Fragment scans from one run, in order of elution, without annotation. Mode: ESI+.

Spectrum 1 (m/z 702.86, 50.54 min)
mass/charge = 158.96, 184.07, 226.95, 227.95, 294.94, 339.29, 340.29, 362.92, 364.26, 430.92
I(rel) = 194, 811, 1000, 61, 153, 337, 115, 296, 71, 94

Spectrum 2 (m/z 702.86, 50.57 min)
mass/charge = 158.96, 184.07, 185.07, 226.95, 294.94, 339.29, 340.29, 362.92, 364.26, 430.91
I(rel) = 125, 877, 65, 1000, 98, 448, 89, 233, 67, 135

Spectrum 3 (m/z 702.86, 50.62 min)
mass/charge = 158.96, 184.07, 226.95, 339.29, 340.29, 362.92, 364.26, 430.91, 462.30, 561.52
I(rel) = 94, 1000, 243, 418, 148, 344, 222, 477, 72, 80

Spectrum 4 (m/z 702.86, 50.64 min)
mass/charge = 184.07, 185.07, 226.95, 294.94, 339.29, 340.29, 362.92, 364.26, 430.91, 498.89
I(rel) = 1000, 91, 358, 84, 472, 144, 342, 297, 409, 116

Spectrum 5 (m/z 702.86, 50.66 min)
mass/charge = 158.96, 184.07, 185.08, 226.95, 266.27, 294.94, 339.29, 340.29, 362.92, 364.26
I(rel) = 55, 1000, 87, 481, 35, 36, 380, 91, 120, 137

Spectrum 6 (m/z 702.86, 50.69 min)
mass/charge = 158.96, 184.07, 185.08, 226.95, 294.94, 339.29, 340.29, 362.92, 364.26, 430.91
I(rel) = 35, 1000, 71, 385, 31, 266, 97, 96, 63, 48

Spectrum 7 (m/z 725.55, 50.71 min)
mass/charge = 120.97, 146.00, 164.01, 226.95, 339.29, 542.49, 666.48, 667.49, 681.48, 725.55
I(rel) = 251, 285, 1000, 402, 598, 509, 574, 261, 361, 502

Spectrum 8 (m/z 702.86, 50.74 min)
mass/charge = 184.07, 185.07, 226.95, 339.29, 340.29, 362.92, 364.26, 365.26, 430.91, 561.52
I(rel) = 1000, 66, 220, 468, 116, 224, 188, 76, 229, 65

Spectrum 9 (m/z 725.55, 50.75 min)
mass/charge = 164.01, 184.07, 226.95, 339.29, 542.49, 666.48, 667.49, 681.49, 682.48, 725.55
I(rel) = 1000, 306, 468, 291, 529, 556, 265, 315, 259, 491

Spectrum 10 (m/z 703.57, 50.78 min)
mass/charge = 158.96, 184.07, 185.07, 226.95, 265.25, 279.26, 339.29, 340.29, 362.92, 364.26
I(rel) = 37, 1000, 94, 234, 30, 42, 294, 79, 62, 67

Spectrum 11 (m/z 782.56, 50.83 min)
mass/charge = 54.13, 146.98, 184.07, 185.08, 226.95, 362.92, 378.90, 599.49, 723.49, 782.56
I(rel) = 43, 51, 1000, 66, 108, 77, 48, 71, 65, 154

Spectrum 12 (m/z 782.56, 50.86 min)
mass/charge = 146.98, 158.97, 184.07, 226.95, 242.93, 362.93, 378.89, 723.49, 782.56, 782.58
I(rel) = 161, 57, 1000, 122, 47, 82, 111, 79, 93, 98

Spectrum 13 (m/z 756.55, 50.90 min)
mass/charge = 146.98, 158.96, 184.07, 185.08, 226.95, 415.22, 573.48, 697.48, 698.47, 756.55
I(rel) = 524, 74, 1000, 82, 148, 70, 276, 232, 148, 368

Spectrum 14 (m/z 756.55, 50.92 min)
mass/charge = 146.98, 184.07, 185.07, 226.95, 573.49, 574.48, 697.48, 698.49, 699.47, 756.54
I(rel) = 343, 1000, 68, 60, 114, 94, 121, 70, 70, 130

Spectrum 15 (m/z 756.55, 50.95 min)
mass/charge = 146.98, 164.99, 184.07, 185.08, 226.95, 573.48, 574.49, 697.47, 698.47, 756.55
I(rel) = 397, 60, 1000, 60, 61, 145, 67, 155, 109, 214

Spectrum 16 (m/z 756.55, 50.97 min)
mass/charge = 146.98, 184.07, 226.95, 551.50, 573.48, 574.49, 613.55, 697.48, 698.48, 756.55
I(rel) = 256, 1000, 61, 70, 83, 90, 82, 128, 85, 226

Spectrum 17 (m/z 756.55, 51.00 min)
mass/charge = 146.98, 158.96, 184.07, 500.33, 551.50, 573.49, 613.58, 697.47, 698.48, 756.55
I(rel) = 518, 63, 1000, 56, 91, 222, 101, 101, 93, 231

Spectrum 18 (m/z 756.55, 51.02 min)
mass/charge = 146.98, 184.07, 226.95, 281.05, 478.32, 573.48, 613.54, 697.47, 698.47, 756.54
I(rel) = 346, 1000, 68, 72, 95, 89, 87, 80, 80, 221

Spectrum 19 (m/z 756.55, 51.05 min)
mass/charge = 146.98, 184.07, 361.28, 490.33, 551.50, 573.48, 574.48, 614.55, 697.47, 756.55
I(rel) = 305, 1000, 93, 81, 156, 109, 124, 93, 199, 131

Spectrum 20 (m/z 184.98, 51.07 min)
mass/charge = 98.96, 99.97, 100.96, 103.92, 116.97, 118.97, 119.98, 126.97, 128.96, 148.96
I(rel) = 362, 135, 237, 79, 1000, 352, 82, 589, 273, 69

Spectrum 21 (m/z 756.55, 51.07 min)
mass/charge = 146.98, 184.07, 185.07, 226.95, 551.50, 573.48, 613.55, 614.55, 697.48, 756.55
I(rel) = 229, 1000, 134, 62, 81, 141, 62, 76, 123, 155

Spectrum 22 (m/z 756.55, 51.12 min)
mass/charge = 146.98, 184.07, 288.92, 306.90, 551.50, 573.48, 574.48, 613.55, 697.46, 756.55
I(rel) = 372, 1000, 123, 97, 85, 164, 103, 103, 120, 295

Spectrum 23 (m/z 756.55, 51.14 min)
mass/charge = 146.98, 184.07, 185.07, 288.92, 478.33, 573.49, 574.49, 697.48, 698.46, 756.55
I(rel) = 195, 1000, 81, 135, 90, 150, 129, 195, 90, 562

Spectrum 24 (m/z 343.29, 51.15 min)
mass/charge = 151.09, 184.07, 184.18, 188.90, 237.88, 240.23, 241.24, 242.24, 264.27, 273.58
I(rel) = 53, 98, 94, 49, 45, 1000, 238, 55, 148, 51

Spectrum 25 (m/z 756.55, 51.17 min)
mass/charge = 129.52, 146.56, 146.98, 184.07, 226.95, 299.06, 551.51, 573.48, 697.47, 756.55
I(rel) = 90, 81, 428, 1000, 102, 118, 106, 168, 81, 174

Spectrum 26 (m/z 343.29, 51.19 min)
mass/charge = 114.13, 184.07, 185.01, 240.11, 240.23, 241.23, 264.26, 281.98, 295.69, 341.24
I(rel) = 58, 83, 51, 65, 1000, 304, 147, 53, 69, 55

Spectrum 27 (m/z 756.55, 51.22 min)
mass/charge = 125.00, 146.98, 175.12, 184.07, 185.08, 186.09, 494.21, 573.49, 613.56, 756.55
I(rel) = 120, 206, 77, 1000, 114, 71, 86, 153, 123, 236

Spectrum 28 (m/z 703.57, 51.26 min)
mass/charge = 109.10, 125.00, 184.07, 185.07, 279.27, 313.27, 339.29, 340.29, 364.26, 365.26
I(rel) = 30, 52, 1000, 108, 31, 62, 360, 89, 39, 30

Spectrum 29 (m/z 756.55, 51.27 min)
mass/charge = 146.98, 158.96, 184.07, 288.91, 345.89, 573.47, 613.55, 697.48, 698.52, 756.56
I(rel) = 396, 100, 1000, 109, 119, 212, 100, 148, 100, 206

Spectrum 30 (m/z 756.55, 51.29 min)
mass/charge = 146.98, 158.97, 177.13, 184.07, 573.48, 613.56, 697.48, 698.47, 756.32, 756.55
I(rel) = 295, 90, 92, 1000, 173, 81, 156, 165, 81, 251

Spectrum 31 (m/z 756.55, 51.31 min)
mass/charge = 146.98, 184.07, 270.24, 362.44, 478.35, 573.48, 613.55, 697.47, 698.46, 756.54
I(rel) = 174, 1000, 82, 82, 103, 162, 109, 177, 106, 129

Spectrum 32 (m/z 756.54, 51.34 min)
mass/charge = 146.98, 158.96, 184.07, 288.93, 339.28, 573.48, 574.50, 697.48, 698.48, 756.55
I(rel) = 292, 107, 1000, 110, 97, 176, 91, 167, 101, 107

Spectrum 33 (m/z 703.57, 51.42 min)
mass/charge = 104.11, 184.07, 185.07, 186.07, 266.28, 279.27, 313.26, 339.29, 340.29, 364.26
I(rel) = 41, 1000, 100, 32, 31, 26, 44, 246, 81, 64

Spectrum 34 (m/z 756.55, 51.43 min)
mass/charge = 117.07, 146.98, 184.07, 185.08, 505.10, 513.28, 551.52, 697.47, 698.49, 756.55
I(rel) = 109, 498, 1000, 96, 100, 96, 134, 193, 138, 222

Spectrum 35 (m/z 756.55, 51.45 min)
mass/charge = 119.08, 146.98, 184.07, 339.00, 478.31, 551.49, 573.47, 697.47, 698.48, 756.55
I(rel) = 74, 266, 1000, 78, 74, 103, 110, 110, 110, 124

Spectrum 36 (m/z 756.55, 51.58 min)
mass/charge = 106.95, 109.10, 124.09, 146.98, 184.07, 226.95, 573.47, 697.47, 698.46, 756.54
I(rel) = 89, 93, 100, 196, 1000, 156, 200, 193, 133, 237

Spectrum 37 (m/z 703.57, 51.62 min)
mass/charge = 184.07, 185.07, 226.95, 279.27, 308.29, 339.29, 340.29, 364.26, 365.26, 561.51
I(rel) = 1000, 148, 29, 29, 40, 270, 59, 58, 33, 31

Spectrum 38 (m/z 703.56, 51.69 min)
mass/charge = 109.10, 125.00, 184.07, 185.07, 226.95, 313.27, 339.29, 340.29, 364.26, 366.27
I(rel) = 35, 32, 1000, 136, 31, 41, 290, 59, 64, 31

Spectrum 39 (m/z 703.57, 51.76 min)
mass/charge = 125.00, 184.07, 185.08, 186.07, 226.95, 313.28, 339.29, 340.29, 364.26, 365.27
I(rel) = 43, 1000, 176, 32, 65, 41, 253, 73, 98, 38

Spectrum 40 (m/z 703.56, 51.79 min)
mass/charge = 184.07, 185.08, 226.95, 279.26, 313.27, 339.29, 340.29, 341.29, 364.26, 561.54
I(rel) = 1000, 66, 29, 26, 29, 269, 125, 40, 38, 32

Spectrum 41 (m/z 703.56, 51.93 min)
mass/charge = 97.07, 184.07, 185.07, 226.94, 266.26, 279.27, 339.29, 340.29, 364.26, 561.52
I(rel) = 48, 1000, 103, 51, 53, 54, 149, 148, 47, 52

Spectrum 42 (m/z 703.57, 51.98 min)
mass/charge = 61.89, 125.10, 184.07, 185.08, 339.29, 340.29, 341.29, 364.26, 365.26, 561.52
I(rel) = 34, 40, 1000, 128, 257, 57, 34, 82, 47, 34

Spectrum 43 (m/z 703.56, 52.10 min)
mass/charge = 97.11, 158.97, 184.07, 185.07, 265.25, 266.28, 279.26, 339.29, 340.29, 364.26
I(rel) = 47, 39, 1000, 156, 77, 50, 44, 308, 47, 101

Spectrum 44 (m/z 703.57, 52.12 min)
mass/charge = 184.07, 185.07, 279.27, 308.28, 313.28, 339.28, 340.30, 341.29, 364.26, 685.57
I(rel) = 1000, 139, 41, 33, 36, 272, 51, 33, 55, 62

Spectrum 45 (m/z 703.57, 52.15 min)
mass/charge = 104.11, 111.12, 121.10, 184.07, 185.08, 186.08, 339.28, 340.29, 341.28, 364.26
I(rel) = 61, 53, 35, 1000, 114, 44, 341, 93, 46, 36

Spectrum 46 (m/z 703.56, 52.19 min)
mass/charge = 51.06, 52.77, 125.00, 184.07, 185.08, 186.08, 339.29, 340.29, 341.29, 364.26
I(rel) = 43, 49, 71, 1000, 59, 47, 273, 77, 64, 104

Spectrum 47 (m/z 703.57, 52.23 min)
mass/charge = 125.00, 170.10, 184.04, 184.07, 184.12, 185.07, 339.28, 340.29, 364.26, 561.50
I(rel) = 61, 44, 90, 1000, 41, 110, 424, 76, 64, 56

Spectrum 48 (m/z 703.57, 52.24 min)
mass/charge = 125.00, 184.07, 185.07, 265.25, 279.26, 313.27, 339.29, 340.29, 342.30, 364.26
I(rel) = 58, 1000, 109, 65, 63, 59, 236, 56, 58, 88

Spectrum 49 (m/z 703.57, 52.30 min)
mass/charge = 103.82, 177.17, 184.07, 185.08, 265.26, 287.26, 339.28, 340.29, 364.25, 365.26
I(rel) = 52, 46, 1000, 108, 43, 43, 263, 98, 92, 60

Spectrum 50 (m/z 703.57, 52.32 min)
mass/charge = 85.02, 143.35, 184.07, 185.08, 186.08, 247.25, 279.26, 339.29, 340.29, 364.26
I(rel) = 58, 61, 1000, 204, 65, 67, 83, 238, 88, 94

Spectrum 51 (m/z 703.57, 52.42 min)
mass/charge = 53.35, 132.11, 155.04, 184.07, 185.08, 266.28, 279.27, 313.28, 339.29, 340.29
I(rel) = 41, 46, 43, 1000, 139, 57, 91, 65, 167, 109

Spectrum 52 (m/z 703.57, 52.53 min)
mass/charge = 46.21, 94.33, 111.12, 184.07, 185.08, 279.26, 313.27, 339.28, 340.29, 364.26
I(rel) = 63, 70, 56, 1000, 102, 88, 88, 224, 122, 102

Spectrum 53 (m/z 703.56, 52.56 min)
mass/charge = 96.61, 108.30, 125.00, 184.07, 185.08, 313.27, 339.29, 340.29, 364.26, 364.80
I(rel) = 57, 57, 145, 1000, 69, 69, 270, 130, 125, 57

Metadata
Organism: Homo sapiens
MS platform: maXis
Study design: Sputum samples from people with cystic fibrosis are compared with samples from non-CF (healthy) individuals by LC-MS/MS on a maXis instrument. The design supports a comparison of disease groups.
Run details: clinical group: non-CF healthy; material: sputum; method: maXis instrument, HPLC
Data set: CF sputum HPLC CF v non-CF maxis
Tags: Cystic Fibrosis
